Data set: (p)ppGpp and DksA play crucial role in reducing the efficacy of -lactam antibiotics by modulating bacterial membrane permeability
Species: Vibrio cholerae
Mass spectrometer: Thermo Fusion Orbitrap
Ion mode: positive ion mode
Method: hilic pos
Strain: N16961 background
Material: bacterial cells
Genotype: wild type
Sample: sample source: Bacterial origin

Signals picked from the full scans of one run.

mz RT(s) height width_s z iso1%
312.7616 860 6.2e3 35 - -
309.2274 862 6.5e3 69 - -
312.8083 862 6.5e3 41 - -
106.0652 864 6.2e3 50 - -
180.9785 865 8.0e3 339 - -
306.2429 867 6.5e3 44 - -
176.0933 869 1.1e4 12 - -
289.1412 871 6.3e3 116 - -
116.0529 873 7.3e3 92 - -
323.2987 873 6.3e3 59 - -
252.9189 874 7.3e3 133 - -
163.0390 874 6.0e3 20 - -
558.5857 876 6.2e3 18 - -
570.6797 878 6.3e3 69 - -
269.2476 878 6.2e3 23 - -
372.3191 880 6.4e3 20 - -
195.1228 883 1.6e4 25 - -
176.0932 883 8.9e3 32 - -
158.9220 883 7.4e3 28 - -
178.8735 887 6.5e4 430 - -
294.9294 887 2.3e4 547 - -
306.2640 887 6.0e3 165 - -
297.2401 889 7.4e3 34 - -
262.9780 889 6.7e3 9 - -
201.0264 889 6.5e3 67 - -
239.1490 892 7.0e3 69 - -
141.0053 894 7.3e3 89 - -
306.2428 894 6.3e3 28 - -
200.8939 894 6.1e3 82 - -
289.2374 896 8.3e3 515 - -
138.0550 896 7.6e3 405 - -
124.0587 896 6.8e3 46 - -
223.1693 897 6.2e3 12 - -
211.1693 899 6.8e3 82 - -
169.0860 899 6.2e3 32 - -
320.8400 901 6.8e3 34 - -
195.1228 903 1.5e4 25 - -
199.0390 903 1.4e4 547 - -
289.2738 904 3.0e4 774 2 21
247.2268 904 2.5e4 751 - -
263.2494 906 9.3e3 183 - -
200.1839 906 7.3e3 112 - -
173.0921 906 6.9e3 291 - -
388.3423 906 6.9e3 117 - -
202.1074 906 6.3e3 18 - -
134.0601 906 6.1e3 99 - -
191.1278 906 5.9e3 39 - -
213.1486 908 5.8e3 14 - -
176.0932 912 8.9e3 32 - -
270.8850 912 7.8e3 472 - -
183.0615 915 1.4e4 465 - -
97.0762 917 5.8e3 71 - -
360.7092 920 7.8e3 67 - -
294.7900 920 7.3e3 179 - -
152.0707 920 6.0e3 57 - -
170.8593 924 6.8e3 37 - -
190.1074 926 6.8e3 187 - -
133.0795 926 6.0e3 73 - -
89.0711 928 6.2e3 85 - -
172.0969 928 5.9e3 14 - -
289.1412 929 5.8e3 55 - -
174.1601 933 3.4e4 231 - -
326.8515 935 6.0e3 119 - -
107.0704 936 2.6e4 733 - -
195.1228 936 1.6e4 11 - -
572.6772 936 6.4e3 50 - -
180.8716 936 6.2e3 154 - -
196.9524 938 1.5e4 492 - -
588.6513 938 7.0e3 9 - -
398.6440 938 6.2e3 44 - -
89.0599 940 1.5e4 748 - -
169.0860 940 5.8e3 21 - -
366.7306 942 6.8e3 87 - -
170.1176 942 6.6e3 34 - -
488.5506 942 6.0e3 75 - -
427.3784 944 8.7e3 130 - -
75.0918 944 7.2e3 89 - -
394.3469 944 6.9e3 123 - -
204.1231 944 6.5e3 20 - -
227.1754 949 7.0e3 18 - -
212.8423 949 6.6e3 57 - -
290.2772 949 6.1e3 142 - -
278.9556 952 9.0e3 494 - -
180.1594 954 1.7e4 717 - -
202.1438 954 7.1e3 18 - -
376.7880 954 6.6e3 39 - -
235.1904 958 7.5e3 135 - -
283.2247 958 6.0e3 28 - -
195.1229 960 1.6e4 30 - -
106.0864 960 8.2e3 192 - -
128.1071 960 7.9e3 220 - -
176.0931 960 7.6e3 32 - -
324.7116 960 6.7e3 12 - -
378.6809 963 7.6e3 85 - -
392.6577 963 7.2e3 105 - -
179.1278 963 6.7e3 34 - -
472.5765 963 5.8e3 75 - -
123.1169 968 6.2e3 60 - -
284.7795 968 6.1e3 144 - -
262.9780 968 6.0e3 94 - -
142.0350 970 1.8e4 423 - -
145.0972 970 9.0e3 602 - -
309.2466 970 6.3e3 188 - -
368.8621 970 6.1e3 69 - -
176.0931 972 9.0e3 11 - -
421.3223 972 6.8e3 64 - -
372.8300 972 6.6e3 37 - -
106.0652 972 5.9e3 60 - -
200.0230 974 8.1e4 529 - -
146.0812 977 1.4e4 728 - -
195.1227 977 1.3e4 9 - -
190.1074 977 6.0e3 133 - -
136.0758 979 1.4e4 268 - -
129.0659 979 5.9e3 71 - -
176.0927 981 6.5e3 9 - -
158.0125 983 5.9e4 545 - -
185.1172 983 8.5e3 297 - -
199.0012 983 6.3e3 16 - -
252.9189 983 6.1e3 43 - -
201.0264 984 6.6e3 172 - -
212.8423 986 6.1e3 66 - -
142.1227 986 5.9e3 94 - -
176.0931 988 6.5e3 14 - -
355.0116 990 6.2e3 50 - -
124.0587 991 6.0e3 87 - -
137.0710 993 6.7e3 121 - -
290.2772 993 6.5e3 41 - -
170.8592 995 6.5e3 12 - -
450.7207 995 6.3e3 21 - -
218.0336 997 1.7e4 243 - -
195.1228 997 1.5e4 20 - -
134.0813 997 1.4e4 188 - -
97.0398 997 6.2e3 68 - -
452.3220 997 6.1e3 32 - -
86.0966 999 7.6e3 206 - -
126.0663 999 6.6e3 59 - -
104.0707 1007 1.8e4 717 - -
380.7070 1009 6.3e3 39 - -
176.0931 1011 8.8e3 23 - -
199.1329 1011 8.0e3 85 - -
170.1176 1011 6.9e3 43 - -
320.8401 1011 6.0e3 139 - -
202.1074 1015 6.7e3 68 - -
195.1380 1015 6.6e3 29 - -
177.0071 1016 1.7e4 277 - -
283.2632 1016 7.0e3 227 - -
89.0711 1018 6.1e3 22 - -
372.3192 1018 6.0e3 116 - -
323.2987 1020 7.2e3 66 - -
286.2378 1022 9.0e3 222 - -
253.1799 1022 7.3e3 76 - -
259.2129 1024 1.1e4 64 - -
195.9771 1025 9.5e3 30 - -
141.1135 1025 6.9e3 25 - -
225.1850 1025 5.9e3 14 - -
420.3190 1027 3.6e4 719 - -
116.0707 1029 2.5e4 462 - -
96.0445 1029 9.6e3 698 - -
227.2006 1029 8.8e3 344 - -
484.0761 1029 6.3e3 62 - -
202.1438 1031 6.2e3 27 - -
127.0503 1031 6.1e3 46 - -
106.0864 1032 8.2e3 197 - -
176.0927 1034 6.7e3 30 - -
297.1688 1036 1.7e4 73 - -
168.1231 1036 8.6e3 428 - -
269.2476 1036 7.5e3 273 - -
160.0455 1036 6.6e3 163 - -
355.0116 1036 6.6e3 57 - -
234.1336 1040 1.2e4 519 - -
472.5765 1040 6.9e3 18 - -
122.0894 1040 5.8e3 64 - -
105.0370 1041 6.4e3 61 - -
253.2163 1041 6.0e3 101 - -
164.0918 1045 6.0e3 21 - -
305.2516 1047 2.6e4 305 - -
138.9195 1047 9.4e3 433 - -
157.0860 1047 8.5e3 96 - -
226.1591 1047 8.1e3 403 - -
114.0551 1047 7.8e3 316 - -
282.2792 1047 7.5e3 428 - -
408.7230 1047 6.6e3 28 - -
248.1857 1048 6.0e3 43 - -
101.0598 1050 3.2e4 726 - -
138.1359 1050 7.8e3 158 - -
366.7250 1050 6.6e3 28 - -
207.1591 1050 5.9e3 59 - -
179.1278 1050 5.9e3 27 - -
212.8423 1052 7.3e3 48 - -
125.0598 1052 6.9e3 147 - -
287.7799 1052 6.7e3 107 - -
286.7765 1052 6.3e3 80 - -
306.2429 1052 6.0e3 194 - -
87.0442 1054 8.6e3 586 - -
120.0557 1054 5.9e3 32 - -
537.1659 1056 7.3e3 59 - -
290.2772 1056 6.9e3 89 - -
421.3222 1056 6.6e3 73 - -
204.1231 1057 6.7e3 57 - -
446.1195 1059 2.9e4 289 - -
